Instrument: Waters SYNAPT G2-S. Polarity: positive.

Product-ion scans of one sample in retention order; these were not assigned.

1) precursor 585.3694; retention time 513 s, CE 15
[585.3693,100]
[328.3624,1]

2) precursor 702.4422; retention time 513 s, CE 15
[702.4430,100]
[184.0737,1]

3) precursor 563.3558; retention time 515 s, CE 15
[563.3562,100]
[507.2460,8]
[104.1072,2]
[508.2557,1]

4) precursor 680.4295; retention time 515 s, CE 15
[680.4292,100]
[680.7537,3]
[679.4554,3]
[680.7423,1]
[680.4766,1]
[679.4729,1]
[679.4218,1]

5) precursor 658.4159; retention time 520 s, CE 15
[658.4164,100]
[657.3951,1]
[657.4107,1]

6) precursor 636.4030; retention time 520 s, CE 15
[636.4025,100]
[636.7271,7]
[635.4283,2]

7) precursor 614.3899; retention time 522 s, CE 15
[614.3898,100]

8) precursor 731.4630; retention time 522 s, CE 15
[731.4625,100]
[730.9677,1]
[730.1191,1]

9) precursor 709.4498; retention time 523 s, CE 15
[709.4504,100]
[709.7752,1]

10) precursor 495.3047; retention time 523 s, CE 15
[495.3064,100]
[184.0728,12]
[86.0960,6]
[233.9016,5]
[124.9995,4]
[490.2343,1]
[104.0969,1]
[89.0584,1]
[395.7354,1]
[490.6962,1]
[449.2751,1]
[299.1057,1]
[414.1347,1]
[431.2093,1]
[405.0177,1]
[363.2964,1]
[473.7001,1]
[476.2970,1]
[463.4706,1]
[374.2258,1]
[417.0914,1]
[382.6870,1]
[457.4084,1]
[417.2452,1]
[457.1624,1]
[89.0626,1]
[416.7209,1]
[329.1972,1]
[305.9098,1]
[425.4892,1]
[440.1820,1]
[177.0084,1]
[284.1376,1]
[310.1729,1]
[377.2115,1]
[160.9917,1]

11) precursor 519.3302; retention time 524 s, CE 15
[519.3300,100]
[184.0726,8]
[495.9717,2]
[125.0012,1]
[104.1062,1]
[314.2743,1]
[161.8095,1]
[502.3280,1]
[337.2751,1]
[435.4385,1]
[313.2749,1]
[98.9847,1]
[502.3175,1]
[501.7935,1]

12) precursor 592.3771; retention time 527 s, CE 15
[592.3776,100]
[573.3530,1]

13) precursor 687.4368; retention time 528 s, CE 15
[687.4379,100]
[686.4303,1]
[686.0988,1]

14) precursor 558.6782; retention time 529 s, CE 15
[558.6773,100]
[373.2202,4]
[341.2272,3]
[89.0597,3]
[103.0739,3]
[549.3561,2]
[347.1693,2]
[403.2273,2]
[433.2768,2]
[403.2378,2]
[533.4678,2]
[538.0030,2]
[526.8370,2]
[539.3396,2]
[529.3281,2]
[546.3006,2]
[385.2546,2]
[342.2246,2]
[411.2622,2]
[422.1995,2]
[482.3019,2]
[553.7947,2]
[371.2346,1]
[323.1704,1]
[271.1554,1]
[133.0891,1]
[360.2112,1]
[382.7054,1]
[496.3048,1]
[415.2741,1]
[338.6927,1]
[446.2717,1]
[477.3024,1]
[487.3201,1]
[548.3369,1]
[299.1777,1]

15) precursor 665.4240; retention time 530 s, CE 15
[665.4239,100]
[658.3914,1]

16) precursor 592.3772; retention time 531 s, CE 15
[592.3775,100]
[524.8209,1]
[533.3447,1]
[581.7415,1]
[563.3528,1]
[577.6907,1]
[548.4942,1]
[457.7126,1]
[504.9697,1]
[583.6818,1]
[427.9223,1]
[514.5724,1]

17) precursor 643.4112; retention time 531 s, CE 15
[643.4110,100]
[310.0305,1]
[622.3884,1]

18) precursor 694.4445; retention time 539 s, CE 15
[694.4449,100]
[671.0726,1]

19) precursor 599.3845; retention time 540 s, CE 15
[599.3845,100]
[597.7021,1]

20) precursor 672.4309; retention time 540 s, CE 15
[672.4315,100]
[671.4149,1]
[671.7492,1]
[672.6096,1]

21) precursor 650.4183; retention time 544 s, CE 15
[650.4183,100]
[650.7315,2]
[650.7441,2]
[650.0675,2]
[649.9193,1]
[649.9678,1]

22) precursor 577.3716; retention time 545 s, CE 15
[577.3718,100]
[564.9887,1]
[554.0157,1]
[505.9636,1]
[568.4812,1]
[551.0562,1]
[187.1109,1]
[410.2541,1]
[386.2204,1]

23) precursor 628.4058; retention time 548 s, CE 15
[628.4066,100]
[89.0607,1]

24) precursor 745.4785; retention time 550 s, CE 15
[745.4790,100]
[735.0603,2]
[736.1027,2]
[734.1235,1]
[720.8719,1]
[644.3463,1]
[739.0660,1]
[700.0560,1]
[89.0605,1]
[615.1321,1]
[718.0111,1]
[681.9608,1]
[665.4210,1]
[563.3359,1]
[683.4240,1]
[734.2656,1]
[644.1011,1]
[699.0344,1]
[578.6774,1]
[677.6818,1]
[742.8663,1]
[475.2895,1]
[714.1424,1]
[673.1980,1]

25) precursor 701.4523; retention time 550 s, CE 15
[701.4527,100]
[184.0729,2]
[89.0608,1]
[684.0683,1]
[680.0871,1]
[691.4075,1]
[694.7604,1]
[666.4176,1]
[628.3842,1]
[658.3968,1]
[471.4421,1]
[691.0961,1]

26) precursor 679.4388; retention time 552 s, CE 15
[679.4398,100]
[89.0594,2]
[668.8140,1]
[668.6917,1]
[164.9877,1]
[672.5453,1]
[601.3685,1]
[649.3710,1]
[662.1619,1]
[653.8234,1]
[651.6404,1]
[613.7778,1]

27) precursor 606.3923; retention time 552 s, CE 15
[606.3924,100]
[592.8718,1]
[601.2341,1]
[553.6780,1]
[601.6181,1]
[475.8038,1]
[582.6860,1]
[562.9868,1]
[597.8582,1]
[599.2155,1]
[89.0604,1]
[588.8517,1]
[580.9528,1]

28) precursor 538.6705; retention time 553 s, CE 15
[538.6710,100]
[529.9012,3]
[485.2857,2]
[536.6044,2]
[521.8099,2]
[432.2690,2]
[125.0588,2]
[364.1553,2]
[536.2831,1]
[177.1090,1]
[529.2757,1]
[453.9077,1]
[104.1084,1]
[530.4403,1]
[481.2179,1]
[533.1912,1]
[429.0764,1]
[477.2729,1]
[184.0329,1]
[438.2615,1]
[146.0414,1]
[147.0393,1]
[461.2692,1]
[465.2140,1]
[498.2860,1]
[272.9177,1]
[396.7078,1]
[440.2291,1]
[475.2840,1]
[452.8340,1]
[185.0823,1]
[268.8532,1]
[411.2428,1]
[385.2598,1]
[357.6666,1]
[414.9251,1]

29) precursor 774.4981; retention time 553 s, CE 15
[774.4997,100]
[760.7245,1]
[756.7258,1]
[772.4840,1]
[509.3256,1]
[740.2020,1]
[89.0593,1]
[763.2778,1]
[763.7866,1]
[133.0865,1]
[736.4465,1]
[59.0490,1]
[724.9451,1]
[756.6567,1]
[760.4769,1]
[722.8571,1]
[544.5472,1]
[746.8195,1]
[753.1531,1]
[765.1751,1]
[756.1264,1]
[715.0983,1]
[746.6716,1]

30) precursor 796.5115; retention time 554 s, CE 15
[796.5126,100]
[791.1275,3]
[788.1112,2]
[748.2356,2]
[461.4496,2]
[776.2299,2]
[783.9861,2]
[177.1116,2]
[501.9295,2]
[572.0237,2]
[772.3272,2]
[794.6935,2]
[723.9477,2]
[783.2884,2]
[89.0613,1]
[681.1508,1]
[750.6291,1]
[727.4652,1]
[778.0443,1]
[782.6954,1]
[769.0034,1]
[777.1161,1]
[373.2153,1]
[789.1222,1]
[791.0025,1]
[639.8984,1]
[757.4360,1]
[785.5866,1]
[788.1468,1]
[740.2896,1]
[771.2303,1]

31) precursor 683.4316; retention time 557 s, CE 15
[683.4294,100]
[671.4167,3]
[671.6064,2]
[89.0600,2]
[665.4286,2]
[651.6503,2]
[410.2469,2]
[563.3476,2]
[597.3210,2]
[589.6528,2]
[673.2561,2]
[467.6720,2]
[606.3871,1]
[654.6505,1]
[515.3011,1]
[665.9086,1]
[668.5677,1]
[173.1212,1]
[672.1207,1]
[507.7913,1]
[676.3446,1]
[676.9071,1]
[680.1457,1]
[656.2408,1]
[657.6768,1]
[637.5586,1]
[331.1686,1]
[564.3489,1]
[598.6726,1]
[552.3287,1]
[302.1703,1]
[372.7303,1]

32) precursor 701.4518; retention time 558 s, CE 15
[701.4529,100]
[184.0748,9]
[688.7443,3]
[687.2288,3]
[651.4082,2]
[604.5773,2]
[548.8568,2]
[681.7437,2]
[647.0392,2]
[673.0959,2]
[687.1833,2]
[607.8726,2]
[673.7503,2]
[462.5273,2]
[677.8165,2]
[694.7475,2]
[698.1993,2]
[667.5411,2]
[690.4250,2]
[505.2840,2]
[413.2422,2]
[461.2778,2]
[682.2232,2]

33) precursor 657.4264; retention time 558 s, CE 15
[657.4261,100]
[89.0594,2]
[607.3745,1]
[636.0535,1]
[199.0943,1]
[646.9009,1]
[649.8902,1]
[602.7207,1]
[628.8888,1]
[631.6350,1]
[604.1701,1]
[525.4683,1]
[586.1049,1]
[431.2471,1]
[599.8046,1]
[133.0876,1]
[432.7565,1]
[480.2827,1]
[550.7683,1]
[615.1941,1]
[610.4142,1]

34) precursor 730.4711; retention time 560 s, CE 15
[730.4728,100]
[716.4482,2]
[89.0600,2]
[725.9796,2]
[715.6993,1]
[703.0988,1]
[387.6609,1]
[722.1581,1]
[724.0616,1]
[716.9985,1]
[637.3934,1]
[708.1418,1]
[703.7949,1]
[679.2579,1]
[724.4405,1]
[715.4477,1]
[718.4263,1]
[725.3202,1]
[689.8488,1]
[620.3665,1]
[556.4222,1]
[573.6828,1]
[721.7758,1]

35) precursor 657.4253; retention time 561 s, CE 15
[657.4252,100]
[89.0592,4]
[645.3947,2]
[642.3999,2]
[646.5691,1]
[627.0693,1]
[630.6560,1]
[133.0877,1]
[596.0219,1]
[607.3928,1]
[655.3533,1]
[581.7521,1]
[628.6722,1]
[636.0637,1]
[481.0327,1]
[645.4127,1]
[544.4775,1]
[640.3933,1]
[645.7496,1]
[622.3703,1]
[640.1445,1]
[359.2076,1]

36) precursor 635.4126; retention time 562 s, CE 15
[635.4131,100]
[618.3848,2]
[627.2103,2]
[626.2350,2]
[624.7188,1]
[577.6861,1]
[603.6177,1]
[626.1244,1]
[610.5759,1]
[627.3941,1]
[629.8150,1]
[599.0898,1]
[450.0154,1]
[607.3931,1]
[624.2291,1]
[426.4551,1]
[539.0480,1]
[447.2498,1]
[590.6677,1]
[626.3394,1]
[611.8624,1]
[592.2190,1]
[554.7609,1]
[614.3844,1]
[604.1638,1]
[472.7827,1]
[629.4176,1]
[283.1878,1]
[469.2823,1]
[633.9060,1]
[625.3836,1]
[490.3019,1]
[609.3434,1]

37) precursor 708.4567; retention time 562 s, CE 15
[708.4593,100]
[691.4133,2]
[89.0600,2]
[682.9311,2]
[422.0590,1]
[680.9155,1]
[691.1731,1]
[681.4242,1]
[687.2844,1]
[133.0849,1]
[662.2593,1]
[698.2572,1]
[633.6854,1]
[695.4202,1]
[698.2311,1]
[432.2524,1]
[573.0203,1]
[696.4173,1]
[691.9106,1]
[700.1382,1]
[691.4269,1]
[698.4312,1]
[481.3013,1]
[177.1118,1]
[549.3381,1]
[676.6862,1]
[692.5772,1]
[635.3951,1]
[706.4414,1]

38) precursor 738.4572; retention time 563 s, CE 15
[738.4633,100]
[89.0599,11]
[732.2375,8]
[727.2568,7]
[574.2068,7]
[723.9519,6]
[732.0811,6]
[712.5847,6]
[727.1111,6]
[701.4164,6]
[133.0856,5]
[735.7167,5]
[709.6815,5]
[724.4519,5]
[681.0698,5]
[695.9985,5]
[714.4424,5]
[713.8771,5]
[736.9559,5]
[724.9388,5]
[610.5630,4]
[457.0317,4]
[696.9094,4]

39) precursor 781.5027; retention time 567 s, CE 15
[781.5054,100]
[599.4997,7]
[723.4950,7]
[184.0747,7]
[89.0604,5]
[577.5145,5]
[753.4725,4]
[775.2061,4]
[709.9348,3]
[768.4643,3]
[756.3262,3]
[775.0671,3]
[773.0215,3]
[779.3288,3]
[763.8842,3]
[146.9810,3]
[764.3199,3]
[133.0838,3]
[730.1307,2]
[779.8696,2]
[489.2986,2]
[627.6730,2]
[726.6921,2]
[769.0670,2]
[768.4795,2]
[735.0178,2]
[754.4545,2]
[770.8201,2]

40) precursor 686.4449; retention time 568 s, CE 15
[686.4476,100]
[89.0600,3]
[658.5645,3]
[629.2182,2]
[549.3292,2]
[674.2362,2]
[656.2476,2]
[663.4189,2]
[526.5661,2]
[673.2477,2]
[658.6375,2]
[656.4583,2]
[487.0450,2]
[625.1859,2]
[403.2420,2]
[671.4282,2]
[669.4055,2]
[681.4135,2]
[679.4344,1]
[676.0737,1]
[388.2274,1]
[329.1918,1]
[639.6517,1]
[681.1744,1]
[680.9220,1]
[665.4233,1]
[545.0870,1]
